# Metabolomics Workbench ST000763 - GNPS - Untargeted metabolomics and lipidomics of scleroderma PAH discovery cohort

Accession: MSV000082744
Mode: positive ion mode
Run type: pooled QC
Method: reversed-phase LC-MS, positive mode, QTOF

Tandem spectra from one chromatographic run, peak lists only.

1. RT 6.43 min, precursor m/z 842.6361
184.0725 11
657.5709 3
784.5825 100
842.6321 24

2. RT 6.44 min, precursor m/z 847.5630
122.0179 12
184.0732 100
185.0753 12
219.1741 8
552.3440 18
562.2489 15
611.5374 19
613.5482 5
664.4566 9
732.6112 5
760.5761 22
770.5024 13
788.4729 25
798.5039 17
830.5261 29
830.5748 7
844.9150 12

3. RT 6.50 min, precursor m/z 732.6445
124.9997 5
184.0724 100
185.0755 37
714.5970 10
730.2681 5

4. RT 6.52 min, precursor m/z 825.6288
184.0727 49
185.0746 8
186.0772 4
601.5206 8
657.2778 2
713.3295 3
742.5682 41
766.5435 3
766.5683 6
767.5729 100
769.3951 2
773.5325 2
794.5405 2
810.5861 3
811.5981 4
818.5904 4

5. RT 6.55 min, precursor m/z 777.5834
184.0732 66
185.0762 9
186.0809 5
385.2762 6
386.2776 19
387.2775 17
388.2806 12
390.2817 8
391.2764 14
392.2788 12
393.2914 5
577.5270 4
592.5349 7
611.5045 8
635.5362 6
636.5372 21
731.5051 6
734.5553 4
735.4913 6
760.5831 61
761.5658 7
762.5894 6
764.5485 7
768.5859 97
769.5928 100
770.5983 10
772.5848 43
773.5856 13

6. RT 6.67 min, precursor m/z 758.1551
184.0728 100
185.0755 5

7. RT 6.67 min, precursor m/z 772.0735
124.9995 3
184.0727 100
185.0757 14
599.4965 4
600.5046 2
723.4938 6
724.4953 5
760.5811 42
761.5849 41
772.0740 13

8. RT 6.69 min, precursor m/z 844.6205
184.0723 22
761.5891 10
786.5994 100
834.5989 7
835.6033 12
836.6066 10
837.6146 6
844.6251 96

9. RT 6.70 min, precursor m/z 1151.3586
184.0735 14
355.0596 4
357.0637 4
371.1105 4
372.0955 9
373.0895 3
446.1182 7
599.5050 3
723.4791 8
755.5847 5
757.6026 3
760.5307 4
760.5830 91
760.6286 6
761.5828 12
762.6067 4
769.5935 5
770.5648 6
771.6054 4
782.5114 4
782.5671 75
783.5698 8
786.5973 8
787.5910 6
792.5677 4
794.6016 5
808.5703 5
1151.3422 100

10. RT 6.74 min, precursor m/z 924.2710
221.0874 1
223.0637 2
267.0012 2
281.0522 4
297.0829 1
341.0164 6
355.0685 17
371.1016 17
415.0384 1
429.0877 15
445.1168 11
503.0941 1
503.1151 2
519.1307 2
519.1525 1
593.1652 1
651.1299 1
651.1516 1
810.6102 1
811.5857 1
836.6147 2
837.6096 1
837.6379 1
842.5726 1
864.5457 1
873.2327 1
889.2270 12
924.2622 100

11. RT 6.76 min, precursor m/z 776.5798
184.0739 19
185.0765 3
305.2841 2
386.2767 3
387.2887 100
389.3079 5
390.2769 45
464.3087 3
510.3005 7
635.5388 79
758.5425 4
774.0754 2
774.1157 4

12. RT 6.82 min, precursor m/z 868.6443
184.0737 11
683.5898 2
810.5999 100
868.6315 42
